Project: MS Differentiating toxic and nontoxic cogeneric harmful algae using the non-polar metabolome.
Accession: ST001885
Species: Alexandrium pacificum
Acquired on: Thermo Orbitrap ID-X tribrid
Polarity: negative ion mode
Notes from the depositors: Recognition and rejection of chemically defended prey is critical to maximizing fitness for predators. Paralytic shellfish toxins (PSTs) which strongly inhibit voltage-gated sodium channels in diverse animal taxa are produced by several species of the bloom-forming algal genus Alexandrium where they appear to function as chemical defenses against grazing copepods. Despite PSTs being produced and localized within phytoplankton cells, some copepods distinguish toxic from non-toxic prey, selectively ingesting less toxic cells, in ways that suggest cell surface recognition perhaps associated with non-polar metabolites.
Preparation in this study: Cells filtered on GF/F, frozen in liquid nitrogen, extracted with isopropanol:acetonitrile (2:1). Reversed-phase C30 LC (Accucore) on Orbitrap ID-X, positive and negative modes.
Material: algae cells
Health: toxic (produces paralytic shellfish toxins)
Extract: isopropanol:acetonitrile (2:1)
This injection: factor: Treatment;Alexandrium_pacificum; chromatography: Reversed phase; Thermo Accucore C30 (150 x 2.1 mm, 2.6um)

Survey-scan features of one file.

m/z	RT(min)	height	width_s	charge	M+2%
877.493	3.26	1.2e5	3	-	-
1688.161	3.27	5.0e5	3	1	82
753.471	3.27	4.4e5	7	1	-
818.496	3.27	3.2e5	4	1	-
740.532	3.27	2.2e5	5	-	-
1588.128	3.28	6.6e5	3	1	66
691.455	3.28	5.6e5	5	1	-
839.498	3.28	5.6e5	5	1	-
936.518	3.28	1.8e5	5	-	-
493.463	3.28	1.6e5	13	-	-
857.498	3.28	1.2e5	4	1	-
806.535	3.29	3.7e5	5	1	36
715.479	3.29	2.8e5	11	1	-
575.504	3.29	2.3e5	5	1	-
1639.093	3.29	2.2e5	4	1	78
756.542	3.29	1.3e5	4	-	-
569.421	3.29	1.1e5	6	-	-
755.468	3.30	1.4e5	11	-	-
716.532	3.31	5.8e5	4	1	-
831.538	3.31	3.7e5	5	1	-
1422.993	3.31	2.9e5	3	1	57
707.583	3.31	2.4e5	14	1	-
688.461	3.31	2.1e5	4	-	-
649.468	3.31	2.1e5	4	-	-
652.560	3.31	2.0e5	12	-	-
523.438	3.31	2.0e5	7	-	-
551.506	3.31	1.9e5	13	-	-
718.488	3.31	1.5e5	2	-	-
663.557	3.31	1.4e5	14	-	-
1257.856	3.31	1.3e5	2	-	-
706.511	3.31	1.2e5	5	-	-
679.479	3.31	1.1e5	5	-	-
647.562	3.31	1.1e5	12	-	-
493.427	3.32	5.6e5	5	1	-
607.530	3.32	5.2e5	12	1	-
779.487	3.32	4.6e5	4	1	-
935.514	3.32	3.8e5	6	-	-
760.558	3.32	3.3e5	4	1	-
705.471	3.32	3.2e5	4	-	-
679.588	3.32	3.2e5	7	1	-
495.443	3.32	2.7e5	4	1	-
423.384	3.32	2.4e5	4	-	-
605.551	3.32	1.9e5	5	-	-
667.552	3.32	1.8e5	12	-	-
691.588	3.32	1.7e5	13	1	-
729.471	3.32	1.7e5	6	-	-
605.515	3.32	1.6e5	9	-	-
682.526	3.32	1.5e5	7	1	-
985.518	3.32	1.5e5	5	1	-
723.484	3.32	1.5e5	4	-	-
623.562	3.32	1.3e5	12	-	-
641.397	3.32	1.3e5	2	-	-
765.625	3.32	1.2e5	7	-	-
738.449	3.32	1.1e5	4	-	-
591.463	3.32	1.1e5	2	-	-
694.437	3.33	6.1e5	3	-	-
453.395	3.33	6.0e5	12	1	-
563.504	3.33	4.1e5	5	1	-
692.482	3.33	3.4e5	10	-	-
634.505	3.33	2.6e5	3	1	-
355.321	3.33	2.0e5	4	-	-
693.567	3.33	1.9e5	5	-	-
664.516	3.33	1.8e5	4	-	-
511.438	3.33	1.6e5	9	-	-
192.989	3.33	1.6e5	16	-	-
607.567	3.33	1.4e5	4	1	-
737.594	3.33	1.4e5	9	-	-
709.599	3.33	1.4e5	14	-	-
663.593	3.33	1.3e5	12	-	-
688.492	3.33	1.3e5	2	-	-
745.467	3.33	1.1e5	5	-	-
748.498	3.34	6.0e5	3	1	-
581.515	3.34	5.2e5	8	1	-
637.541	3.34	3.3e5	7	1	-
890.600	3.34	2.4e5	4	1	-
763.421	3.34	2.4e5	3	1	-
293.176	3.34	2.3e5	12	-	-
672.479	3.34	2.3e5	3	-	-
714.471	3.34	2.2e5	4	-	-
765.404	3.34	2.0e5	4	1	-
535.474	3.34	1.9e5	10	-	-
741.471	3.34	1.7e5	5	-	-
308.998	3.34	1.5e5	16	-	-
241.011	3.34	1.3e5	16	-	-
830.555	3.34	1.2e5	9	1	-
639.557	3.34	1.2e5	6	1	-
651.520	3.34	1.1e5	8	-	-
341.145	3.34	1.1e5	10	-	-
821.553	3.35	5.9e5	3	1	21
815.499	3.35	5.0e5	4	1	-
794.488	3.35	2.7e5	3	1	-
657.450	3.35	1.9e5	5	-	-
710.558	3.35	1.8e5	6	1	-
785.459	3.35	1.5e5	3	-	-
623.525	3.35	1.5e5	13	-	-
653.572	3.35	1.5e5	9	-	-
911.514	3.35	1.4e5	2	-	-
721.599	3.35	1.4e5	13	1	-
633.546	3.35	1.2e5	8	-	-
1189.686	3.35	1.2e5	5	-	-
781.457	3.36	1.9e5	3	-	-
755.487	3.36	1.7e5	5	1	-
664.479	3.36	1.4e5	6	-	-
226.995	3.36	1.3e5	8	-	-
955.564	3.36	2.7e5	6	1	-
749.594	3.36	1.2e5	13	-	-
993.664	3.37	2.1e5	4	1	-
855.488	3.37	1.6e5	3	-	-
858.574	3.37	1.3e5	4	-	-
337.029	3.37	1.1e5	26	-	-
984.839	3.38	7.1e5	4	1	22
643.479	3.38	3.9e5	6	1	-
817.511	3.38	2.2e5	4	1	-
591.535	3.38	2.1e5	4	1	-
656.418	3.38	1.5e5	3	-	-
1063.888	3.38	1.2e5	3	-	-
515.426	3.38	1.2e5	4	-	-
918.610	3.39	5.5e5	4	1	25
509.395	3.39	3.7e5	5	1	-
693.494	3.39	3.6e5	6	1	-
874.605	3.39	1.9e5	8	1	-
455.014	3.39	1.5e5	23	-	-
431.016	3.39	1.2e5	6	-	-
689.463	3.40	5.9e5	4	1	-
652.479	3.40	5.2e5	4	1	-
686.477	3.40	4.3e5	4	1	-
159.975	3.40	3.5e5	5	-	-
458.397	3.40	3.4e5	4	1	-
878.600	3.40	2.9e5	4	1	-
676.448	3.40	2.8e5	4	1	50
623.434	3.40	2.1e5	4	-	-
677.572	3.40	2.1e5	12	1	-
693.603	3.40	1.7e5	9	-	-
791.543	3.40	1.7e5	4	1	-
931.552	3.40	1.7e5	4	1	-
800.454	3.40	1.4e5	7	-	-
671.510	3.40	1.3e5	17	-	-
800.485	3.40	1.3e5	3	-	-
651.484	3.41	6.5e5	5	1	35
773.500	3.41	4.7e5	4	1	-
949.535	3.41	4.4e5	3	1	-
683.419	3.41	3.4e5	4	-	-
981.580	3.41	2.2e5	6	-	-
871.519	3.41	1.8e5	4	-	-
156.981	3.41	1.5e5	5	-	-
425.400	3.41	1.5e5	6	-	-
505.464	3.41	1.4e5	6	-	-
589.520	3.41	1.3e5	5	1	-
861.585	3.42	4.7e5	4	1	-
842.579	3.42	2.7e5	7	1	-
619.530	3.42	2.1e5	11	1	-
609.473	3.42	1.7e5	8	-	-
725.500	3.42	1.7e5	13	1	-
583.413	3.42	1.3e5	4	-	-
521.422	3.42	1.2e5	3	-	-
505.011	3.42	1.2e5	5	-	-
1010.854	3.43	6.1e5	3	1	27
1283.701	3.43	5.9e5	4	1	33
467.411	3.43	4.7e5	7	1	-
813.516	3.43	2.5e5	7	1	-
680.430	3.43	2.2e5	3	1	57
533.389	3.43	1.7e5	4	-	-
1140.891	3.43	1.6e5	3	1	-
654.486	3.43	1.3e5	4	-	-
749.630	3.43	1.1e5	17	-	-
743.487	3.44	4.7e5	4	-	-
664.516	3.44	3.8e5	4	1	-
818.579	3.44	3.8e5	3	1	-
627.484	3.44	3.6e5	4	1	-
259.002	3.44	1.6e5	9	-	-
769.562	3.44	1.5e5	2	-	-
833.808	3.44	1.1e5	4	-	-
621.546	3.45	5.0e5	8	1	-
197.808	3.45	3.9e5	3	-	-
195.811	3.45	3.4e5	3	-	-
509.495	3.45	3.1e5	5	1	-
792.527	3.45	2.9e5	3	1	-
437.400	3.45	2.9e5	6	1	-
933.502	3.45	2.6e5	3	1	-
904.890	3.45	2.4e5	2	-	-
693.604	3.45	2.1e5	4	1	-
199.805	3.45	2.1e5	2	-	-
649.577	3.45	2.0e5	7	1	-
525.454	3.45	1.8e5	6	-	-
675.484	3.45	1.8e5	12	-	-
919.552	3.45	1.4e5	3	-	-
672.488	3.45	1.4e5	4	-	-
635.489	3.45	1.2e5	8	-	-
493.427	3.46	5.3e5	4	-	-
609.546	3.46	4.9e5	4	1	-
697.449	3.46	4.9e5	3	1	-
869.542	3.46	2.5e5	4	1	-
807.574	3.46	2.0e5	5	-	-
170.833	3.46	1.8e5	4	-	-
921.539	3.46	1.8e5	3	1	-
168.836	3.46	1.7e5	5	-	-
172.830	3.46	1.2e5	3	-	-
1632.005	3.47	3.5e5	3	1	54
677.442	3.47	2.7e5	4	-	-
686.500	3.47	2.6e5	3	-	-
771.483	3.47	1.8e5	3	-	-
889.616	3.47	1.4e5	4	-	-
1161.893	3.47	1.3e5	3	1	-
625.468	3.47	1.3e5	3	-	-
1380.936	3.47	1.2e5	2	-	-
1618.055	3.48	4.3e5	3	1	51
1015.529	3.48	2.6e5	3	1	-
1145.683	3.48	1.5e5	3	-	-
809.490	3.48	1.1e5	4	-	-
721.449	3.48	2.9e5	6	1	-
865.409	3.48	1.6e5	4	-	-
837.576	3.49	2.9e5	6	-	-
1553.956	3.49	2.9e5	5	1	46
673.468	3.49	2.3e5	5	1	-
791.419	3.49	1.8e5	4	-	-
730.475	3.50	3.6e5	5	1	-
813.481	3.50	1.6e5	5	-	-
866.411	3.50	1.6e5	3	1	-
682.526	3.50	1.5e5	4	-	-
771.545	3.50	1.5e5	4	-	-
759.491	3.50	1.4e5	4	-	-
774.516	3.50	1.1e5	6	-	-
1600.045	3.51	2.9e5	4	1	-
1632.070	3.51	2.5e5	3	1	63
805.503	3.51	1.1e5	6	-	-
628.461	3.52	5.7e5	7	1	-
1366.976	3.52	3.3e5	4	1	58
640.461	3.52	3.1e5	7	-	-
849.585	3.52	2.7e5	6	1	-
661.578	3.52	1.9e5	3	-	-
763.501	3.52	1.2e5	3	-	-
197.808	3.53	3.8e5	2	-	-
1386.980	3.53	2.8e5	3	1	-
1557.989	3.53	1.2e5	3	1	-
809.509	3.53	1.2e5	4	-	-
1551.065	3.53	1.2e5	3	-	-
831.473	3.53	1.1e5	6	-	-
957.580	3.54	6.4e5	3	1	17
877.580	3.54	4.3e5	4	1	-
794.542	3.54	2.3e5	4	1	-
656.466	3.54	2.2e5	3	-	-
231.932	3.54	1.7e5	9	-	-
1842.133	3.54	1.1e5	2	-	-
1625.102	3.55	2.8e5	3	1	55
780.472	3.55	2.3e5	3	-	-
1495.060	3.55	1.2e5	2	1	-
891.530	3.55	1.2e5	6	1	-
734.483	3.56	5.6e5	3	1	-
869.542	3.56	3.7e5	4	1	-
654.477	3.56	2.6e5	10	-	-
620.489	3.56	2.3e5	7	1	-
467.422	3.56	2.0e5	4	1	-
1764.234	3.57	1.9e5	4	1	65
1634.191	3.58	3.4e5	4	1	52
972.603	3.58	3.3e5	6	1	22
842.561	3.58	2.5e5	4	1	-
766.524	3.58	1.8e5	4	1	-
764.545	3.58	1.6e5	4	1	-
1504.149	3.58	1.4e5	3	1	-
983.595	3.59	3.0e5	4	1	22
313.079	3.59	1.2e5	4	-	-
894.587	3.59	2.6e5	4	1	39
669.495	3.59	2.2e5	8	-	-
1595.156	3.60	2.8e5	3	1	30
1725.198	3.60	2.6e5	4	1	67
762.501	3.60	1.4e5	4	-	-
727.516	3.61	3.5e5	10	-	-
702.503	3.61	2.6e5	14	-	-
653.442	3.61	2.3e5	4	1	-
158.975	3.62	4.9e5	3	-	-
794.498	3.62	4.1e5	5	-	-
633.429	3.62	3.4e5	7	1	45
804.584	3.63	4.2e5	4	1	-
985.504	3.63	1.6e5	4	-	-
659.445	3.63	1.6e5	3	1	-
595.505	3.63	1.3e5	5	1	-
825.531	3.63	1.2e5	6	-	-
697.449	3.64	4.7e5	5	1	13
660.461	3.64	3.3e5	3	1	-
1732.168	3.64	2.8e5	4	1	82
789.529	3.64	2.6e5	5	1	-
1617.140	3.64	2.3e5	3	1	-
691.479	3.64	2.2e5	4	1	-
792.540	3.64	1.8e5	4	-	-
759.483	3.64	1.7e5	4	-	-
499.431	3.64	1.7e5	4	-	-
728.519	3.64	1.6e5	8	-	-
837.498	3.64	1.6e5	6	1	-
999.498	3.64	1.5e5	3	1	-
751.573	3.64	1.5e5	5	1	-
521.495	3.65	6.4e5	12	1	-
701.500	3.65	5.8e5	15	-	-
679.458	3.65	4.2e5	4	1	-
551.469	3.65	3.2e5	6	-	-
591.535	3.65	3.2e5	11	1	-
869.557	3.65	3.0e5	12	1	-
523.511	3.65	2.9e5	6	1	-
733.485	3.65	2.8e5	7	-	-
719.511	3.65	2.7e5	7	-	-
696.542	3.65	2.4e5	4	-	-
864.546	3.65	2.0e5	4	-	-
649.614	3.65	1.4e5	8	-	-
509.495	3.65	1.2e5	5	-	-
1017.577	3.66	3.2e5	4	1	-
917.546	3.66	2.9e5	4	1	-
662.500	3.66	2.7e5	3	1	-
578.523	3.66	2.4e5	6	-	-
786.529	3.66	2.4e5	4	1	-
563.504	3.66	2.1e5	11	-	-
745.517	3.66	1.9e5	7	-	-
861.546	3.66	1.9e5	4	1	-
433.263	3.66	1.9e5	4	-	-
1001.555	3.66	1.8e5	4	-	-
735.615	3.66	1.6e5	11	-	-
623.562	3.66	1.6e5	11	-	-
661.577	3.66	1.5e5	7	-	-
826.533	3.66	1.3e5	4	-	-
1265.983	3.66	1.2e5	19	-	-
581.551	3.66	1.2e5	8	-	-
867.530	3.67	6.1e5	5	1	-
722.469	3.67	4.4e5	3	-	-
712.516	3.67	2.5e5	4	1	-
705.371	3.67	2.5e5	4	1	-
231.932	3.67	2.5e5	5	-	-
593.515	3.67	2.3e5	9	-	-
815.532	3.67	2.1e5	4	-	-
677.572	3.67	1.7e5	10	-	-
495.443	3.67	1.5e5	11	-	-
693.567	3.67	1.5e5	9	-	-
549.490	3.67	1.4e5	7	-	-
670.433	3.67	1.3e5	4	-	-
807.672	3.67	1.3e5	9	-	-
643.494	3.67	1.2e5	3	-	-
649.541	3.67	1.2e5	9	-	-
624.565	3.67	1.2e5	7	-	-
621.521	3.68	5.7e5	8	1	21
595.530	3.68	4.9e5	7	-	-
693.604	3.68	3.7e5	9	1	22
481.427	3.68	3.6e5	9	-	-
425.400	3.68	3.3e5	9	-	-
735.465	3.68	2.4e5	4	-	-
984.679	3.68	1.7e5	9	1	-
467.422	3.68	1.7e5	5	-	-
549.454	3.68	1.6e5	4	-	-
523.474	3.68	1.4e5	9	-	-
580.502	3.68	1.3e5	8	-	-
709.599	3.68	1.3e5	10	-	-
663.557	3.68	1.1e5	11	-	-
405.071	3.68	1.1e5	8	-	-
293.176	3.69	3.7e5	8	-	-
609.546	3.69	3.5e5	11	1	-
538.493	3.69	3.5e5	6	-	-
849.585	3.69	2.7e5	4	1	-
707.619	3.69	2.3e5	8	1	-
720.448	3.69	2.2e5	4	1	-
897.589	3.69	2.0e5	4	1	-
535.474	3.69	1.6e5	11	-	-
720.514	3.69	1.3e5	8	-	-
664.597	3.69	1.3e5	9	-	-
583.038	3.69	1.1e5	18	-	-
732.482	3.70	7.1e5	7	-	-
847.569	3.70	6.4e5	5	1	-
983.595	3.70	5.6e5	4	1	17
621.546	3.70	4.4e5	9	1	-
299.099	3.70	4.3e5	9	-	-
521.459	3.70	3.9e5	8	1	-
1361.918	3.70	3.3e5	3	1	52
931.523	3.70	3.3e5	4	1	-
607.530	3.70	3.3e5	7	1	-
845.542	3.70	2.6e5	4	1	-
823.569	3.70	2.3e5	6	1	-
605.551	3.70	2.3e5	8	1	-
651.557	3.70	2.2e5	8	-	-
345.104	3.70	2.0e5	10	-	-
969.756	3.70	1.9e5	3	-	-
173.436	3.70	1.9e5	5	-	-
719.619	3.70	1.8e5	10	-	-
665.572	3.70	1.6e5	9	-	-
647.598	3.70	1.6e5	8	-	-
653.500	3.70	1.6e5	9	-	-
383.353	3.70	1.5e5	4	-	-
647.453	3.70	1.5e5	6	-	-
308.998	3.70	1.4e5	18	-	-
513.465	3.70	1.3e5	7	-	-
795.523	3.70	1.2e5	6	-	-
791.641	3.70	1.2e5	9	-	-
733.635	3.70	1.2e5	10	-	-
705.604	3.70	1.1e5	11	-	-
735.651	3.70	1.1e5	10	-	-
411.221	3.71	4.9e5	4	-	-
455.422	3.71	2.8e5	4	-	-
159.975	3.71	2.3e5	7	-	-
664.516	3.71	2.0e5	6	1	-
677.609	3.71	1.8e5	9	1	-
373.010	3.71	1.8e5	13	-	-
596.534	3.71	1.8e5	9	-	-
647.562	3.71	1.3e5	7	-	-
749.557	3.71	1.3e5	8	1	-
819.522	3.71	5.8e5	6	-	-
679.588	3.71	2.6e5	8	1	-
